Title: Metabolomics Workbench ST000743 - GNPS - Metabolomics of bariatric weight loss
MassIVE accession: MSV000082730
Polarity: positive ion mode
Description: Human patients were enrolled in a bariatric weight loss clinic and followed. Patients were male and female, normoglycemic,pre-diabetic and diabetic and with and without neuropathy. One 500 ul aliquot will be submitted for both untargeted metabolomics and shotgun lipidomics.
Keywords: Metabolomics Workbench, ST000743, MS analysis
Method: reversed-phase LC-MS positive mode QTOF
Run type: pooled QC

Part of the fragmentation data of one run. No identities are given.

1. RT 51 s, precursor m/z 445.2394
59.0625 | 15; 119.0853 | 1; 251.1265 | 1
294.1583 | 1; 374.3151 | 1; 392.3241 | 2
409.3541 | 1; 427.3166 | 2; 428.2201 | 1
428.3444 | 1; 445.2371 | 100

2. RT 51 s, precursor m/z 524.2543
331.1307 | 11; 377.0949 | 5; 387.1916 | 8
395.1026 | 16; 433.1536 | 6; 451.1650 | 100
489.3574 | 3; 507.2240 | 8; 524.2557 | 21

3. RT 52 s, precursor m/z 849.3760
415.2108 | 3; 416.2144 | 7; 417.2182 | 7
418.2227 | 4; 434.2486 | 2; 435.1594 | 100
437.1941 | 25; 453.1689 | 15; 849.3755 | 30

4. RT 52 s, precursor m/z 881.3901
453.1671 | 29; 465.2408 | 2; 467.1819 | 100
495.2196 | 4; 881.3876 | 29

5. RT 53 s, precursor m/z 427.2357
59.0634 | 20; 88.1113 | 1; 119.0858 | 2
283.1712 | 1; 345.0006 | 1; 345.1492 | 1
363.3227 | 3; 367.1993 | 1; 367.2439 | 1
373.3082 | 1; 391.2766 | 1; 391.3242 | 4
392.2867 | 3; 409.3043 | 1; 409.3314 | 1
410.3000 | 1; 410.3239 | 4; 427.2334 | 100

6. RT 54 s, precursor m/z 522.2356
105.0703 | 5; 119.0496 | 3; 260.9958 | 4
265.1108 | 4; 337.0258 | 8; 385.1651 | 6
393.0873 | 33; 449.1485 | 100; 505.2198 | 30

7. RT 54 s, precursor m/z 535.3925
139.1267 | 3; 389.2738 | 3; 391.2712 | 3
437.1837 | 10; 453.1682 | 100; 475.1449 | 23
475.2633 | 3; 475.2955 | 3; 481.3699 | 3
500.3268 | 3; 500.3786 | 3; 517.3839 | 10
518.2579 | 2; 518.3268 | 2; 518.3986 | 5
535.3967 | 22

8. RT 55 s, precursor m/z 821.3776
407.1333 | 5; 407.1819 | 69; 423.1593 | 4
435.1570 | 3; 437.1925 | 100; 453.1686 | 43
479.2410 | 5; 543.1628 | 2; 804.5717 | 2
821.3854 | 65

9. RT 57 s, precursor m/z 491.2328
59.0622 | 20; 323.2767 | 1; 368.9835 | 2
385.3460 | 1; 387.2516 | 2; 403.3612 | 1
413.3413 | 4; 431.2426 | 2; 431.2683 | 1
431.3479 | 2; 432.2200 | 2; 437.3427 | 4
455.3383 | 5; 473.3189 | 2; 473.3596 | 17
474.3702 | 2; 489.6633 | 4; 491.2310 | 100

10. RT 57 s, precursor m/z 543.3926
101.1064 | 7; 104.1080 | 10; 129.1004 | 16
184.0729 | 93; 185.0755 | 30; 230.2497 | 22
231.2473 | 15; 327.1986 | 10; 456.2712 | 11
456.2945 | 15; 470.1162 | 18; 487.1084 | 31
490.3512 | 7; 525.3143 | 39; 526.1779 | 48
526.3865 | 8; 534.8748 | 11; 543.3901 | 100

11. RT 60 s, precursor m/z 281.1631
69.0714 | 4; 91.0549 | 3; 107.0866 | 5
121.0308 | 4; 122.0294 | 5; 123.0348 | 5
133.0627 | 13; 135.0805 | 5; 149.0229 | 59
150.0262 | 81; 151.0278 | 100; 205.0865 | 5
206.0875 | 14; 207.0917 | 23; 245.2232 | 9
253.2525 | 3; 263.2366 | 4; 281.1663 | 54

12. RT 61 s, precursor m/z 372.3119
59.0628 | 9; 60.0647 | 2; 60.0842 | 2
85.0299 | 7; 133.0636 | 3; 159.1179 | 1
176.0785 | 1; 185.1381 | 1; 211.2067 | 2
313.2390 | 6; 319.2661 | 2; 337.1650 | 1
337.1868 | 3; 337.2671 | 3; 355.1095 | 5
355.1921 | 2; 355.2886 | 2; 372.3111 | 100

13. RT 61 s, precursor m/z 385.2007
59.0646 | 7; 130.0484 | 5; 133.0639 | 100
151.0722 | 5; 235.1352 | 13; 251.1284 | 48
265.0638 | 3; 265.1469 | 16; 303.1422 | 3
303.1583 | 5; 332.2652 | 7; 350.2806 | 11
367.1953 | 7; 367.2948 | 4; 368.2650 | 5
368.2814 | 5; 368.3003 | 3; 385.2053 | 40

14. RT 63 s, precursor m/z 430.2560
88.1153 | 58; 119.0868 | 23; 133.0637 | 36
133.0973 | 13; 149.1015 | 14; 257.1774 | 18
279.1230 | 59; 313.1444 | 25; 349.2275 | 16
371.2063 | 16; 395.2664 | 22; 395.3166 | 38
413.1745 | 14; 413.1932 | 17; 413.2177 | 82
413.2929 | 26; 413.3257 | 48; 430.2500 | 100

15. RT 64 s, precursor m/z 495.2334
104.1084 | 12; 124.9997 | 6; 166.0572 | 5
184.0732 | 100; 185.0755 | 32; 435.1574 | 34
477.3165 | 28

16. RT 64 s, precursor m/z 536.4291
105.0704 | 9; 133.0652 | 8; 223.1669 | 23
277.2163 | 16; 279.1236 | 12; 399.1853 | 18
405.2991 | 7; 407.3103 | 8; 449.1567 | 15
465.3684 | 16; 483.3811 | 20; 500.3716 | 5
501.3951 | 100; 518.3994 | 7; 519.2347 | 57
519.3995 | 16; 519.4238 | 6; 536.4232 | 33

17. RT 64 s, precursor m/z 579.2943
59.0622 | 3; 301.1403 | 100; 475.1442 | 2
579.2975 | 56

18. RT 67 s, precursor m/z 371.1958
59.0631 | 100; 119.0849 | 4; 129.0537 | 3
145.1003 | 3; 157.0990 | 5; 185.1316 | 6
203.1416 | 2; 221.1496 | 3; 275.2791 | 5
353.3041 | 3; 354.3462 | 2; 354.3639 | 2
371.1988 | 86

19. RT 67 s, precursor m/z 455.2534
59.0629 | 32; 251.2037 | 1; 309.2459 | 1
360.2949 | 1; 377.3384 | 1; 395.2449 | 1
395.3691 | 1; 397.2067 | 1; 401.3369 | 1
402.3512 | 1; 414.2729 | 1; 419.3288 | 1
419.3497 | 2; 437.3271 | 1; 437.3490 | 1
446.8449 | 1; 455.2515 | 100

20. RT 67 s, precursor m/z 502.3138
59.0624 | 1; 88.0777 | 1; 88.1128 | 19
119.0845 | 1; 133.0887 | 1; 169.1237 | 1
187.1330 | 2; 263.2389 | 2; 281.2441 | 3
361.2738 | 1; 431.3479 | 2; 449.3608 | 4
467.3748 | 6; 485.2561 | 2; 485.3458 | 2
485.3834 | 11; 493.8353 | 4; 502.3116 | 100

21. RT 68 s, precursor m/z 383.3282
59.0614 | 1; 105.0692 | 1; 119.0847 | 1
133.0649 | 3; 157.1022 | 2; 187.1105 | 1
231.1052 | 1; 233.1129 | 1; 247.2431 | 1
249.1062 | 3; 249.1240 | 1; 301.1407 | 17
319.2039 | 1; 322.9621 | 1; 347.2961 | 1
365.3113 | 1; 366.3008 | 1; 383.3299 | 100

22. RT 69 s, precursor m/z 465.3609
59.0667 | 4; 119.0853 | 5; 133.0634 | 4
187.1143 | 7; 189.1684 | 5; 233.1154 | 5
279.2258 | 7; 301.1434 | 11; 337.1844 | 9
377.1800 | 8; 387.3328 | 8; 401.3361 | 13
405.1684 | 100; 411.3450 | 13; 419.3494 | 6
429.3449 | 25; 447.3488 | 41; 448.3546 | 5

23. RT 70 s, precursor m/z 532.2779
86.0999 | 1; 104.1080 | 5; 118.0440 | 1
165.0943 | 2; 257.1656 | 1; 277.2102 | 1
281.2447 | 1; 403.2325 | 1; 473.2041 | 14
491.3037 | 1; 497.3466 | 4; 514.3186 | 1
514.3360 | 1; 515.3042 | 2; 515.3565 | 11
515.4331 | 1; 530.5681 | 2; 532.2782 | 100

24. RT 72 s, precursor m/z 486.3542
88.1134 | 29; 271.2437 | 3; 291.2323 | 2
297.2505 | 3; 391.3470 | 3; 397.3408 | 4
399.2474 | 3; 399.2681 | 2; 405.3691 | 13
415.3530 | 22; 423.3697 | 3; 433.3667 | 24
451.3770 | 21; 468.3904 | 3; 469.2589 | 3
469.2837 | 6; 469.3866 | 18; 486.3536 | 100

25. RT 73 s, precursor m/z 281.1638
107.0863 | 2; 121.0293 | 3; 122.0326 | 4
123.0352 | 5; 135.0832 | 4; 149.0239 | 53
150.0266 | 80; 151.0289 | 100; 205.0857 | 4
206.0915 | 7; 207.0934 | 17; 221.1927 | 2
245.2215 | 4; 253.2551 | 2; 263.2308 | 3
281.1639 | 20

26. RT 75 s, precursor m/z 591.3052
59.0635 | 18; 104.1066 | 5; 313.2387 | 11
408.2602 | 5; 531.2426 | 23; 531.3414 | 10
532.2531 | 100; 559.4026 | 6; 574.2198 | 5
574.2437 | 7; 574.4095 | 23

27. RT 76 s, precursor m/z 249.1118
69.0369 | 3; 77.0355 | 3; 79.0532 | 3
99.0458 | 6; 105.0708 | 13; 119.0865 | 2
133.0638 | 100; 143.0832 | 4; 151.0726 | 3
166.1290 | 3; 187.1102 | 3; 201.0948 | 2
204.0941 | 3; 219.1190 | 3; 231.1056 | 3
234.1364 | 6; 249.1128 | 44

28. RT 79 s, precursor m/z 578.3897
104.1067 | 2; 184.0732 | 10; 502.3293 | 6
520.3408 | 100; 578.3948 | 17

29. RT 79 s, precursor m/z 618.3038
104.1077 | 3; 162.9449 | 1; 319.1963 | 4
439.1939 | 1; 443.1852 | 3; 455.1875 | 3
499.2064 | 1; 499.2275 | 1; 502.2593 | 5
514.3548 | 1; 558.2857 | 16; 559.1638 | 1
583.3783 | 1; 600.4163 | 1; 600.4362 | 1
616.3325 | 1; 618.3071 | 100

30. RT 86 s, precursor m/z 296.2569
121.0286 | 3; 149.0231 | 100; 205.0850 | 18
279.1583 | 20; 296.2603 | 4

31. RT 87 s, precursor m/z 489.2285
59.0628 | 16; 105.0708 | 6; 119.0493 | 1
119.0842 | 1; 209.1168 | 1; 249.1094 | 2
303.2260 | 1; 321.2375 | 1; 369.1667 | 3
392.3422 | 1; 416.2109 | 1; 429.1244 | 1
431.1737 | 1; 436.3773 | 1; 471.3446 | 2
472.2868 | 4; 472.3878 | 1; 489.2242 | 100

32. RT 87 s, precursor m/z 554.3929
184.0728 | 34; 478.3285 | 3; 496.3391 | 100
501.3959 | 4; 519.4028 | 9; 537.4130 | 7
554.3937 | 26

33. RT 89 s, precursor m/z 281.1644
121.0295 | 3; 122.0324 | 3; 123.0348 | 4
135.0813 | 3; 149.0230 | 55; 150.0255 | 73
151.0275 | 100; 205.0809 | 5; 206.0921 | 11
207.0919 | 17; 281.1662 | 27

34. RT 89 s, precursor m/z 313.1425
59.0575 | 4; 65.0398 | 2; 91.0553 | 71
110.0616 | 2; 149.0227 | 100; 205.0842 | 34
211.1554 | 2; 234.1392 | 2; 239.0655 | 4
245.2168 | 3; 254.1417 | 4; 281.2491 | 3
295.2208 | 11; 296.2051 | 3; 313.1442 | 40

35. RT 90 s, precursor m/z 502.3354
133.0862 | 2; 171.1028 | 3; 247.2069 | 2
257.1748 | 3; 291.2343 | 4; 313.2741 | 3
359.2043 | 8; 361.2746 | 6; 399.2402 | 3
427.2652 | 4; 443.2711 | 11; 484.2798 | 4
485.3152 | 100

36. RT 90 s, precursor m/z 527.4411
59.0626 | 20; 104.1066 | 2; 184.0798 | 1
219.1804 | 1; 337.2604 | 1; 386.2824 | 3
467.1865 | 1; 468.2729 | 2; 491.3303 | 1
492.3742 | 2; 497.7647 | 1; 509.2926 | 1
509.4027 | 1; 510.3509 | 1; 510.3820 | 1
510.4083 | 1; 525.7762 | 1; 527.4404 | 100

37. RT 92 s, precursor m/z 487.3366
245.1538 | 4; 265.1758 | 5; 291.2295 | 3
292.2343 | 5; 310.2477 | 3; 350.3561 | 4
368.3607 | 8; 392.3618 | 11; 398.3471 | 4
406.3655 | 3; 406.3882 | 4; 416.3621 | 35
416.3929 | 3; 424.3876 | 5; 434.3708 | 56
452.3878 | 13; 470.3919 | 100; 487.3419 | 57

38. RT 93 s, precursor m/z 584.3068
104.1075 | 2; 184.0733 | 2; 421.2299 | 3
421.2484 | 1; 479.3310 | 1; 496.3271 | 1
496.3429 | 1; 497.3427 | 14; 502.3529 | 1
524.3338 | 2; 525.2405 | 14; 531.4191 | 1
531.4384 | 1; 549.4551 | 3; 566.3794 | 1
567.4650 | 1; 584.3096 | 100

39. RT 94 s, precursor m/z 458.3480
89.0599 | 3; 121.0631 | 5; 133.0868 | 6
165.0884 | 6; 177.1118 | 3; 209.1173 | 5
247.2028 | 5; 263.2430 | 3; 281.2500 | 3
291.2310 | 6; 315.1802 | 38; 377.3348 | 2
400.3349 | 3; 400.3455 | 3; 405.3275 | 6
423.3445 | 3; 441.3220 | 81; 458.3457 | 100

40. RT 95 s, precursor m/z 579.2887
301.1415 | 100; 519.3242 | 4; 521.3460 | 9
579.2910 | 23

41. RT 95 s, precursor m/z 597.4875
59.0625 | 24; 104.1039 | 3; 184.0745 | 12
219.1760 | 2; 318.1279 | 6; 319.1220 | 12
459.2351 | 4; 478.3321 | 7; 496.3379 | 100
497.3245 | 3; 497.3447 | 5; 497.3645 | 2
518.3302 | 11; 535.2997 | 19; 579.4954 | 3

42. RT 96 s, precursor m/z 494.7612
88.1107 | 28; 184.0701 | 100; 229.0020 | 27
375.1766 | 19; 413.3487 | 20; 422.3474 | 41
431.1964 | 21; 435.1790 | 21; 441.3469 | 48
441.3804 | 14; 459.3230 | 64; 459.3835 | 11
476.3102 | 22; 476.3813 | 58; 477.3278 | 86
477.3504 | 14; 477.3794 | 29; 477.4002 | 32

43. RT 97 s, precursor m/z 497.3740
86.0974 | 5; 104.1076 | 28; 105.1107 | 10
124.9999 | 8; 166.0626 | 3; 184.0731 | 100
185.0761 | 43; 258.1095 | 4; 313.2737 | 3
314.2764 | 10; 420.2581 | 4; 479.3323 | 81
495.7587 | 7

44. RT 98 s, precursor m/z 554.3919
104.1073 | 3; 184.0723 | 12; 478.3278 | 9
496.3382 | 100; 554.3929 | 14

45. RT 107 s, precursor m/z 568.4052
184.0728 | 26; 492.3449 | 2; 509.2588 | 5
510.3530 | 100; 568.4077 | 19

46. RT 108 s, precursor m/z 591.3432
59.0624 | 5; 184.0749 | 2; 277.2101 | 2
279.2335 | 2; 399.3359 | 1; 436.1882 | 1
494.4099 | 1; 531.3309 | 2; 533.3400 | 4
533.3587 | 4; 555.4389 | 2; 556.4300 | 2
556.4629 | 2; 559.3762 | 3; 573.4304 | 3
573.4543 | 8; 574.4489 | 4; 591.3479 | 100

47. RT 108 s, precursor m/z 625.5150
59.0622 | 11; 104.1090 | 6; 184.0712 | 5
293.2138 | 3; 343.1906 | 3; 344.1974 | 5
487.3412 | 4; 523.3613 | 5; 544.3298 | 5
565.3213 | 4; 565.3616 | 3; 590.4552 | 3
590.4733 | 3; 607.4217 | 7; 607.4689 | 3
608.4512 | 5; 608.4706 | 3; 625.5142 | 100

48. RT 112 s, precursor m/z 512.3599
104.1089 | 2; 105.1099 | 1; 125.0003 | 1
177.1115 | 1; 184.0734 | 16; 185.0770 | 8
186.0766 | 5; 317.2520 | 1; 327.2039 | 2
393.3748 | 1; 417.3695 | 1; 431.3897 | 3
441.3722 | 4; 459.3862 | 4; 477.3952 | 7
494.3514 | 6; 495.4019 | 12; 512.3615 | 100

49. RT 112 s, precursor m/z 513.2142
184.0724 | 2; 250.9825 | 3; 457.1516 | 100
478.3922 | 3; 496.4086 | 5; 513.2137 | 45

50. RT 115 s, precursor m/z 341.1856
59.0621 | 3; 91.0537 | 1; 151.1524 | 1
152.0622 | 2; 167.0827 | 2; 169.1221 | 1
228.0954 | 4; 229.0365 | 2; 247.0586 | 1
281.1780 | 7; 281.2460 | 2; 306.2508 | 2
309.2485 | 2; 323.2838 | 1; 323.2973 | 2
341.1834 | 100

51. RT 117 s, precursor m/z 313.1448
91.0542 | 80; 121.0263 | 3; 149.0232 | 100
171.1019 | 3; 197.0859 | 6; 205.0857 | 33
212.1282 | 3; 220.1230 | 8; 235.1438 | 6
239.0646 | 6; 239.0780 | 2; 239.1453 | 3
253.2299 | 4; 278.2222 | 3; 281.2147 | 4
281.2448 | 3; 295.2627 | 4; 296.1992 | 12

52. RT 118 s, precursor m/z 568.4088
104.1077 | 2; 184.0730 | 10; 492.3425 | 7
510.3550 | 100; 568.4078 | 16

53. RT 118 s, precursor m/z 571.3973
59.0620 | 3; 89.0595 | 16; 90.0639 | 3
133.0853 | 30; 134.0894 | 7; 177.1118 | 17
178.1165 | 6; 221.1353 | 3; 283.1741 | 5
327.2023 | 4; 328.2061 | 4; 371.2261 | 83
372.2308 | 100; 512.2809 | 5; 512.3577 | 5
513.3637 | 11; 554.4338 | 25; 569.6353 | 4

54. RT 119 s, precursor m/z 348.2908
81.0718 | 1; 95.0829 | 2; 98.9808 | 1
98.9878 | 4; 99.0521 | 2; 109.1010 | 3
159.0994 | 2; 176.9887 | 2; 235.1470 | 11
254.9972 | 2; 263.2373 | 2; 307.1968 | 20
313.2825 | 16; 331.0056 | 2; 331.0281 | 3
331.1437 | 3; 331.2856 | 5; 348.2921 | 100

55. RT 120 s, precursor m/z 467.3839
59.0646 | 9; 131.0815 | 4; 207.1687 | 4
279.2347 | 6; 280.2361 | 10; 305.2456 | 4
330.2851 | 4; 368.3360 | 7; 386.3510 | 4
390.3434 | 15; 396.3382 | 8; 403.3642 | 4
404.3611 | 89; 414.3456 | 68; 431.3541 | 4
432.3565 | 76; 450.3684 | 54; 467.3902 | 100

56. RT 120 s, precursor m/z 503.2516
83.0515 | 3; 133.0628 | 3; 171.1176 | 8
227.0526 | 4; 257.0601 | 4; 313.1209 | 35
435.1705 | 10; 443.2478 | 6; 444.2671 | 8
447.1920 | 47; 467.3825 | 7; 485.4106 | 4
486.3550 | 3; 486.3820 | 4; 501.7294 | 5
503.2528 | 100

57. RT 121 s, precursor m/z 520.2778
171.1163 | 2; 184.0741 | 6; 313.1216 | 17
369.1953 | 2; 447.1884 | 31; 461.2527 | 2
503.2544 | 100

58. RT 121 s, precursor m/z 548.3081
104.1074 | 3; 119.0857 | 37; 133.0650 | 9
184.0729 | 2; 235.1480 | 3; 263.1275 | 14
307.1173 | 6; 397.1998 | 15; 411.1806 | 9
489.2376 | 13; 531.2731 | 100; 548.3068 | 88

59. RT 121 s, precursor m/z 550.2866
104.1080 | 2; 119.0863 | 17; 120.0892 | 7
133.0642 | 3; 263.1252 | 3; 264.1284 | 3
265.1325 | 2; 377.0917 | 4; 378.0968 | 5
398.2036 | 4; 399.2072 | 6; 413.1859 | 3
434.1540 | 2; 490.2224 | 10; 491.2362 | 8
532.2881 | 2; 533.2802 | 100

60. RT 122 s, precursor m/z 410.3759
59.0616 | 86; 132.1389 | 25; 151.0781 | 13
159.1189 | 10; 166.1009 | 14; 168.1079 | 14
177.0877 | 11; 178.1133 | 22; 191.1061 | 23
192.1122 | 15; 206.1229 | 16; 293.2039 | 14
336.2615 | 15; 369.2100 | 100; 374.2975 | 11
393.1842 | 16; 393.2164 | 22; 393.3214 | 16

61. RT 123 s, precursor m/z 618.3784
88.1132 | 27; 397.1985 | 1; 531.2774 | 2
616.4125 | 1; 618.3781 | 100

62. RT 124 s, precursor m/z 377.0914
57.0736 | 3; 98.9729 | 3; 119.0242 | 2
129.0115 | 3; 147.0189 | 10; 165.0303 | 2
175.0116 | 7; 195.1228 | 6; 215.1424 | 3
217.0582 | 4; 241.0473 | 3; 245.0044 | 2
256.9560 | 5; 256.9664 | 22; 261.0396 | 6
295.1902 | 4; 321.0266 | 36; 377.0912 | 100

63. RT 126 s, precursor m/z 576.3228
88.1131 | 21; 119.0855 | 5; 133.0635 | 1
235.1505 | 1; 263.1276 | 2; 307.1198 | 1
397.2019 | 2; 411.1862 | 1; 531.2775 | 17
558.4648 | 1; 574.4949 | 1; 576.3256 | 100

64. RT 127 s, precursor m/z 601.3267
71.0619 | 16; 531.2722 | 1; 601.3259 | 100

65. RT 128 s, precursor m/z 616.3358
86.0717 | 48; 86.0969 | 7; 335.2171 | 7
337.2325 | 10; 338.2414 | 10; 453.3545 | 6
498.1547 | 12; 539.1348 | 5; 543.1550 | 6
556.3279 | 8; 557.1648 | 100; 557.1968 | 12
598.4460 | 9; 614.5179 | 6

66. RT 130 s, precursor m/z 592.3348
59.0624 | 5; 60.0648 | 1; 277.2171 | 3
279.2309 | 5; 295.1979 | 8; 340.2555 | 2
447.3444 | 1; 461.3536 | 3; 461.3739 | 2
495.0850 | 1; 521.4234 | 2; 533.2605 | 2
539.4421 | 6; 551.4344 | 9; 557.4546 | 24
574.4615 | 2; 575.4648 | 20; 592.3364 | 100

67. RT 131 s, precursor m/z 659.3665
87.0564 | 18; 129.1022 | 100; 129.1383 | 2
170.1205 | 2; 171.1373 | 3; 171.1521 | 4
345.2202 | 8; 460.2855 | 4; 539.3755 | 4
599.3077 | 11; 599.3583 | 7; 601.1540 | 5
618.1917 | 14; 623.4791 | 3; 641.2117 | 7
642.5032 | 5

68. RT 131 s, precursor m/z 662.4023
115.0861 | 24; 132.1118 | 51; 132.1365 | 64
184.0713 | 47; 259.1577 | 8; 259.1729 | 13
301.1414 | 6; 345.2085 | 9; 405.2266 | 11
405.9367 | 5; 525.2838 | 33; 531.2715 | 12
602.3162 | 10; 602.4253 | 7; 602.4526 | 5
645.3497 | 100; 645.4115 | 5; 645.4407 | 8

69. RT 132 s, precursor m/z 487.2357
107.0864 | 1; 151.0518 | 3; 178.9973 | 1
217.1001 | 9; 235.1091 | 20; 281.0699 | 19
416.3596 | 1; 427.2178 | 1; 430.1042 | 1
431.1821 | 2; 434.3693 | 1; 443.3073 | 1
443.3429 | 1; 469.3281 | 1; 470.3860 | 2
485.6913 | 1; 487.2370 | 100

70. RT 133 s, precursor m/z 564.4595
157.0995 | 3; 283.1847 | 8; 284.1935 | 4
339.2491 | 7; 340.2555 | 7; 379.2960 | 4
397.3144 | 16; 413.3594 | 3; 415.3208 | 13
433.3325 | 31; 447.3341 | 4; 493.3979 | 7
493.4142 | 7; 505.2614 | 6; 511.4121 | 16
529.4255 | 61; 546.4136 | 6; 547.4348 | 100

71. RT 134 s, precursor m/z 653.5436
59.0629 | 6; 295.1962 | 8; 296.1991 | 7
356.2160 | 1; 397.2816 | 1; 533.2921 | 1
551.4235 | 1; 552.4411 | 18; 593.3726 | 2
593.4091 | 2; 593.4644 | 3; 612.4588 | 2
612.4816 | 1; 612.5023 | 2; 617.4140 | 1
633.4273 | 2; 635.4116 | 1; 653.5406 | 100

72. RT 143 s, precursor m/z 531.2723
104.1085 | 1; 119.0861 | 36; 133.0645 | 8
135.0796 | 1; 235.1481 | 2; 237.1655 | 1
243.1002 | 2; 263.1273 | 5; 279.1223 | 2
307.1183 | 4; 397.2007 | 8; 411.1802 | 8
428.2794 | 1; 471.3067 | 1; 472.3060 | 7
531.2738 | 100

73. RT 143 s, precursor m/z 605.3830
301.1427 | 56; 322.2146 | 6; 323.2239 | 5
327.2276 | 100; 487.2842 | 3; 488.2795 | 8
547.3564 | 18

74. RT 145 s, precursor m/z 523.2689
59.0622 | 15; 184.0742 | 7; 235.1496 | 4
237.1875 | 4; 265.2204 | 3; 363.2974 | 3
403.2147 | 39; 451.3757 | 4; 463.2142 | 11
463.2419 | 4; 469.3964 | 6; 469.4234 | 3
470.4109 | 3; 487.4184 | 11; 505.3485 | 4
505.4248 | 56; 506.3714 | 9; 523.2689 | 100
